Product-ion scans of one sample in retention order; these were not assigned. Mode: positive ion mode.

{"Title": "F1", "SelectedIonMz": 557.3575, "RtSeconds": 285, "peak_list": [[557.3642,100.0],[185.1529,57.9],[555.3743,17.2],[98.9844,11.2],[186.1546,9.6],[282.1010,8.1],[273.0638,7.7],[300.1208,7.2],[427.2408,7.2],[516.2974,7.1],[467.2768,7.0],[225.1625,6.9],[76.0450,6.7],[246.2064,6.7],[343.2039,6.7],[472.7527,6.6],[499.1611,6.5],[149.1339,6.2],[113.0619,6.1],[119.0520,6.1],[444.1778,6.1],[111.0807,6.0]]}

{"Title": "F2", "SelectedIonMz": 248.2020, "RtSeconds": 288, "peak_list": [[248.2034,100.0],[188.1756,55.2],[156.1743,51.5],[246.2053,44.8],[111.0438,27.1],[170.1663,24.3],[174.1591,15.0],[198.1949,14.3],[225.1982,12.8],[125.0655,9.8],[109.1024,9.2],[123.0417,9.0],[157.1783,8.5],[203.1774,8.5],[234.2196,8.1],[148.0741,7.6],[146.0859,7.5],[161.1500,7.2],[217.1757,7.2],[114.9262,6.8],[149.1304,6.6],[153.1424,6.5]]}

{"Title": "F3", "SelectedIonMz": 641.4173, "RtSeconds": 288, "peak_list": [[641.4229,100.0],[185.1516,45.0],[638.4116,15.3],[316.1083,13.6],[594.3725,12.2],[317.1196,12.0],[170.1181,11.7],[333.2065,10.9],[586.8732,10.9],[313.1851,10.2],[639.3874,9.8],[541.2939,9.7],[331.1936,9.4],[600.2447,9.1],[537.2388,8.7],[505.3028,8.3],[594.8774,8.3],[484.7718,7.9],[314.2440,7.8],[453.3708,7.8],[162.1150,7.7],[186.1568,7.6]]}

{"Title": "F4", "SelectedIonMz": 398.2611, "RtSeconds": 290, "peak_list": [[185.1522,100.0],[225.1825,63.8],[381.3167,56.2],[107.0876,52.7],[255.2147,42.4],[367.1028,41.1],[383.3416,29.9],[155.0907,28.6],[306.2155,28.6],[217.0831,27.7],[198.1416,27.2],[211.1496,27.2],[151.0798,26.8],[332.1736,26.8],[127.0843,26.3],[294.1830,26.3],[210.1304,25.9],[244.1324,25.9],[179.1000,25.4],[271.1558,25.4],[253.2032,24.5],[357.1865,24.5]]}

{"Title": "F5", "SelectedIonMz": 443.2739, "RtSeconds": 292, "peak_list": [[185.1541,100.0],[251.1249,54.8],[140.0699,52.0],[385.2350,52.0],[325.2184,50.9],[186.1541,44.6],[386.2327,44.6],[143.0728,36.6],[191.1043,35.4],[306.6681,35.4],[273.1868,34.9],[130.0792,34.3],[150.0426,33.7],[127.0753,33.2],[115.8363,32.6],[139.0385,32.6],[289.1797,32.6],[133.0599,32.0],[141.0711,32.0],[441.2058,32.0],[185.1278,30.9],[423.3046,29.2]]}

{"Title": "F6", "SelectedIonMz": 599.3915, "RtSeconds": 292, "peak_list": [[185.1524,100.0],[597.3937,55.7],[599.3949,14.5],[186.1586,13.3],[347.1459,10.5],[133.0873,9.7],[333.1941,9.5],[443.2679,8.2],[353.2047,7.9],[565.2469,7.7],[229.1792,6.6],[259.0906,6.5],[235.0819,6.3],[268.1382,6.2],[597.2655,6.2],[267.1688,6.1],[177.1113,5.5],[289.1887,5.5],[335.2212,5.5],[182.0252,5.4],[157.1047,5.3],[167.0780,5.2]]}

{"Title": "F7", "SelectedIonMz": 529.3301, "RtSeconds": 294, "peak_list": [[529.3341,100.0],[185.1528,76.4],[511.3491,22.5],[186.1562,14.0],[512.3557,7.9],[526.3385,7.7],[111.0409,6.8],[513.3389,6.3],[205.1299,6.2],[375.1979,6.1],[378.2005,5.3],[423.7868,5.2],[149.0966,5.0],[209.9951,5.0],[527.3221,5.0],[378.6531,4.8],[527.2723,4.7],[225.1627,4.6],[186.1214,4.5],[213.0467,4.4],[398.2547,4.4],[236.1480,4.0]]}

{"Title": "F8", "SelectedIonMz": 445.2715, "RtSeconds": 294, "peak_list": [[445.2771,100.0],[325.2133,10.1],[261.1036,6.9],[287.1367,6.9],[385.2366,6.1],[175.0826,5.0],[225.1864,5.0],[330.1652,4.8],[443.3067,4.8],[347.1980,4.6],[403.7227,4.6],[273.1482,4.6],[324.2186,4.6],[439.2667,4.6],[231.1920,4.5],[307.0962,4.2],[201.0854,3.9],[237.1571,3.8],[386.2292,3.8],[179.0501,3.5],[221.1247,3.5],[345.2456,3.3]]}

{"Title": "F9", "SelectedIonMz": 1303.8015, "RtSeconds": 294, "peak_list": [[1303.8113,100.0],[308.1944,32.6],[299.1745,19.9],[393.2357,16.7],[307.1926,16.6],[266.1968,14.1],[394.2396,14.0],[492.2843,13.8],[284.1508,13.1],[198.1152,12.5],[300.1810,12.1],[298.1668,11.6],[491.3017,10.8],[438.2918,10.7],[211.1539,10.5],[523.3231,10.3],[522.3165,9.9],[1142.7185,9.5],[138.0834,9.1],[309.1960,9.1],[395.2490,9.0],[476.2697,8.9]]}

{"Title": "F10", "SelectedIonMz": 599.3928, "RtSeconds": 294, "peak_list": [[185.1537,100.0],[597.3959,55.3],[599.3881,20.3],[441.2846,17.9],[205.1014,11.4],[204.0414,9.5],[565.2516,9.0],[569.2473,8.8],[511.2129,8.3],[216.1495,8.0],[597.2651,8.0],[94.0667,7.8],[177.1149,7.8],[307.1895,7.8],[296.1034,7.5],[335.2220,7.4],[415.7555,7.4],[129.0673,7.3],[444.2033,7.0],[293.0994,6.8],[555.2581,6.7],[186.1552,6.4]]}

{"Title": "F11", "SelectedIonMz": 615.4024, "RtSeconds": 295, "peak_list": [[615.4064,100.0],[185.1534,47.4],[599.3975,8.4],[186.1563,7.1],[199.1129,7.0],[613.4023,6.9],[455.2979,5.1],[441.2849,4.9],[97.0645,4.3],[600.4028,4.2],[347.1347,4.2],[111.0794,3.8],[335.2149,3.7],[333.2037,3.6],[442.2882,3.6],[456.3046,3.5],[486.3275,3.2],[176.0680,3.1],[571.2940,3.0],[141.0697,2.9],[396.1060,2.9],[596.3843,2.9]]}

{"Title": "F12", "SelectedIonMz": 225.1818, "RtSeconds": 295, "peak_list": [[225.1827,100.0],[204.1745,22.1],[132.1129,18.3],[149.0236,10.2],[127.0876,9.1],[122.0974,7.9],[114.1003,7.6],[122.0602,7.3],[124.0755,6.1],[223.1315,6.0],[154.0423,5.5],[182.8510,5.5],[183.0393,5.5],[121.1011,5.4],[96.0795,5.3],[140.0698,5.3],[194.0574,5.3],[186.0274,5.2],[145.0589,5.1],[135.0791,4.7],[151.0947,4.4],[207.1358,4.2]]}

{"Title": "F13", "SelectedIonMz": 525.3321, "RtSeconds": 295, "peak_list": [[185.1532,100.0],[525.3384,20.4],[511.3513,20.0],[523.2893,10.5],[141.0885,9.7],[345.1624,7.9],[483.2733,7.8],[512.3577,7.8],[522.3167,7.3],[315.1951,7.0],[218.1921,6.9],[248.1105,6.5],[143.0702,6.3],[325.1214,6.3],[181.0268,6.2],[159.0806,6.1],[366.7392,6.1],[375.2471,6.1],[186.1509,6.0],[263.1234,5.7],[289.1854,5.7],[111.0829,5.2]]}

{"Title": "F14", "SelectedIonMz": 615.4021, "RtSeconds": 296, "peak_list": [[615.4064,100.0],[185.1527,68.0],[455.2959,17.5],[599.4027,14.1],[441.2805,13.5],[317.2265,8.3],[195.1366,8.2],[473.3114,7.3],[335.1888,7.2],[199.1072,6.9],[347.1309,6.9],[456.2970,6.8],[343.2254,6.7],[281.1328,6.3],[335.2176,6.2],[139.0729,6.0],[165.1261,5.8],[613.3917,5.6],[457.2994,5.6],[185.0597,5.5],[186.1566,5.4],[572.2921,5.4]]}

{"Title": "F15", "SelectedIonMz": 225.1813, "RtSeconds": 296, "peak_list": [[225.1833,100.0],[132.1124,21.7],[204.1691,20.4],[114.0987,16.4],[135.0829,10.5],[151.0234,8.3],[186.0924,7.8],[214.1034,7.5],[223.1078,7.4],[223.1337,6.9],[143.0813,6.6],[165.0495,6.4],[149.1313,6.1],[127.0856,5.5]]}

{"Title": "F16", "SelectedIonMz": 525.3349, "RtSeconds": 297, "peak_list": [[185.1537,100.0],[525.3374,62.7],[511.3477,34.4],[512.3517,11.9],[177.1092,11.7],[186.1513,9.8],[167.1196,9.4],[181.9162,9.4],[256.2194,9.1],[157.0958,8.9],[189.1680,8.6],[420.1664,8.6],[134.0975,8.5],[221.1445,8.2],[258.1277,7.9],[335.1911,7.9],[341.1942,7.9],[155.0658,7.8],[223.0758,7.8],[468.2873,7.8],[285.2438,7.6],[421.1891,6.8]]}

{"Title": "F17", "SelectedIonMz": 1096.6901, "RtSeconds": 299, "peak_list": [[1096.6985,100.0],[1094.6769,7.8],[398.2649,6.1],[731.4222,6.1],[763.3849,5.0],[364.2260,4.7],[1093.6915,4.7],[307.1139,4.5],[413.2325,4.5],[688.4002,4.5],[695.2349,4.5],[699.4398,4.4],[390.1123,4.3],[449.2808,4.3],[1073.1082,4.3],[574.2019,4.2],[662.2446,4.0],[412.2875,3.5],[455.2854,3.4],[578.3912,3.3],[365.1735,3.2],[512.3436,2.9]]}

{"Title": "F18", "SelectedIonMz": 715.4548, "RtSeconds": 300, "peak_list": [[715.4584,100.0],[713.4810,21.7],[683.4316,5.6],[571.3798,5.5],[557.3621,5.0],[651.4088,3.6],[555.3752,3.5],[543.3468,2.9],[711.4325,2.9],[572.3864,2.7],[684.4386,2.4],[712.4922,2.3],[558.3645,2.1],[335.2145,1.9],[671.4670,1.8],[151.0357,1.7],[383.2354,1.6],[577.3801,1.6],[513.3643,1.5],[685.4319,1.4],[712.4529,1.4],[499.3136,1.4]]}

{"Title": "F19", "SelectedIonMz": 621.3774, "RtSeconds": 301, "peak_list": [[621.3817,100.0],[137.0960,3.2],[237.1078,2.9],[111.0806,2.4],[191.1015,2.2],[358.1932,2.2],[131.0835,2.1],[459.3004,2.1],[326.1565,2.0],[327.1469,2.0],[463.2627,1.9],[301.1704,1.9],[209.1081,1.9],[395.2508,1.9],[113.0593,1.8],[177.0616,1.8],[323.1519,1.7],[559.2474,1.7],[122.0984,1.7],[248.1324,1.7],[372.2134,1.7],[427.2816,1.7]]}

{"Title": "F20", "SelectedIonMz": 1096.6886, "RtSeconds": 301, "peak_list": [[1096.7003,100.0],[1094.6798,13.6],[449.3861,6.4],[577.3466,6.2],[731.4333,6.2],[604.3152,6.1],[572.8538,5.9],[645.7883,5.6],[250.0754,5.6],[683.3713,5.6],[133.0607,5.5],[269.1942,5.5],[412.2776,5.0],[1093.6547,4.9],[733.4439,4.0],[715.4404,3.7]]}

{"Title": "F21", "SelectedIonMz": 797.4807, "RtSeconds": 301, "peak_list": [[797.4844,100.0],[185.1503,7.3],[186.1575,3.8],[483.2446,3.4],[442.2223,3.4],[281.1196,3.3],[794.5286,3.2],[527.3981,3.1],[177.1146,3.0],[319.1352,3.0],[335.1815,3.0],[184.1225,3.0],[558.3616,3.0],[609.3984,3.0],[171.1100,2.8],[319.2193,2.8],[313.0900,2.6],[613.2719,2.6],[233.0764,2.6],[617.4065,2.4],[253.1582,2.3],[363.2488,2.3]]}

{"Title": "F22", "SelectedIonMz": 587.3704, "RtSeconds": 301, "peak_list": [[587.3773,100.0],[584.3885,14.5],[363.1979,12.3],[247.1672,12.1],[585.3672,9.5],[215.1446,9.4],[382.1398,9.1],[527.8347,9.0],[537.3217,9.0],[447.9285,8.7],[273.0538,8.4],[397.2964,8.4],[222.0753,8.2],[515.3506,8.2],[346.1348,8.0],[405.7347,8.0],[335.2270,7.9],[335.1961,7.6],[193.1331,7.5],[394.6941,7.5],[171.0906,7.1],[585.3016,7.1]]}

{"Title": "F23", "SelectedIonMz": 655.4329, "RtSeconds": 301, "peak_list": [[655.4383,100.0],[448.7896,47.2],[185.1536,40.6],[347.1346,40.1],[600.8752,37.3],[652.4076,34.0],[636.3987,32.9],[162.1105,31.4],[166.0886,24.5],[333.7048,24.4],[636.8978,20.7],[335.2219,20.4],[504.3396,20.1],[652.9023,18.7],[601.8765,17.8],[653.4145,17.8],[198.1094,15.4],[292.6911,15.4],[583.3608,15.0],[196.1380,14.9],[449.2920,14.5],[293.1846,14.2]]}

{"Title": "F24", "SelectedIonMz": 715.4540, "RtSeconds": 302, "peak_list": [[715.4611,100.0],[713.4772,48.5],[711.4457,13.3],[683.4297,10.1],[557.3657,7.6],[571.3886,6.8],[437.1913,6.4],[712.4417,6.2],[347.1281,6.1],[319.1875,5.9],[572.3798,5.4],[684.4427,5.2],[405.2201,4.9],[499.3234,4.6],[401.2303,4.5],[455.2985,4.5],[253.1449,4.4],[697.4660,4.3],[523.3632,4.1],[446.2541,4.0],[558.3643,3.7],[500.3197,3.7]]}

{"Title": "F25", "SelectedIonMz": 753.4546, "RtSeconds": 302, "peak_list": [[753.4604,100.0],[437.1952,4.0],[333.2085,3.5],[749.5057,3.4],[185.1568,3.3],[441.3152,2.6],[363.1924,2.1],[750.5003,2.1],[186.1570,1.8],[195.1394,1.8],[750.4124,1.7],[445.2632,1.7],[523.2845,1.6],[385.2494,1.6],[446.2548,1.6],[97.0841,1.5],[224.1131,1.5],[750.2944,1.5],[526.2855,1.5],[257.1423,1.4],[728.1545,1.4],[273.1854,1.4]]}

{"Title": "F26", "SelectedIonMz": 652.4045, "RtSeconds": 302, "peak_list": [[652.4088,100.0],[333.7069,72.3],[162.1141,44.6],[347.1325,44.6],[636.3996,42.0],[292.1870,37.2],[600.8797,32.6],[504.8387,31.0],[292.6892,28.8],[601.8805,27.6],[636.8970,23.6],[637.3967,23.5],[216.1235,21.4],[390.2367,19.1],[198.1139,17.8],[100.1127,16.8],[333.1989,16.8],[308.1973,15.4],[170.1175,15.0],[181.0975,15.0],[295.2021,15.0],[606.3770,15.0]]}

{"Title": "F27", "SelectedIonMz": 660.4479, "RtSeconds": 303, "peak_list": [[660.4518,100.0],[185.1537,86.6],[347.1315,18.2],[643.4230,17.7],[186.1570,14.8],[514.3281,7.8],[100.1116,6.9],[644.4276,6.8],[348.1396,6.6],[514.8352,6.0],[507.3285,4.7],[133.0844,3.5]]}

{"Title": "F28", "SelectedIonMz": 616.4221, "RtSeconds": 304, "peak_list": [[185.1532,100.0],[616.4254,54.2],[599.3968,20.9],[186.1558,14.7],[600.4092,7.8],[133.0841,5.6]]}

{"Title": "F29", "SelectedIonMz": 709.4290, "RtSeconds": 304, "peak_list": [[709.4343,100.0],[499.3329,3.8],[705.4807,3.0],[185.1505,2.8],[557.3594,2.6],[706.4788,2.4],[347.1375,2.3],[137.0948,1.9],[397.1978,1.9],[333.2083,1.7],[163.1116,1.6],[379.2040,1.5],[55.0498,1.4],[393.2230,1.4],[435.2279,1.4],[495.3511,1.4],[546.2885,1.4],[180.1101,1.3],[558.4366,1.3],[235.1274,1.3],[497.2785,1.3],[506.2687,1.3]]}

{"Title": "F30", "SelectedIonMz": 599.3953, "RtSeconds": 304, "peak_list": [[185.1533,100.0],[186.1557,18.2],[597.3961,13.6],[599.3898,7.3],[347.1272,5.4],[441.2801,5.0],[177.1091,4.4]]}

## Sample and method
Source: Cyanobacteria
Instrument: maXis
Preparation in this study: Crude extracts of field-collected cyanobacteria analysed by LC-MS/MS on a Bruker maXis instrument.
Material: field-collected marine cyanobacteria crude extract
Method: maXis LC-MS/MS
Study: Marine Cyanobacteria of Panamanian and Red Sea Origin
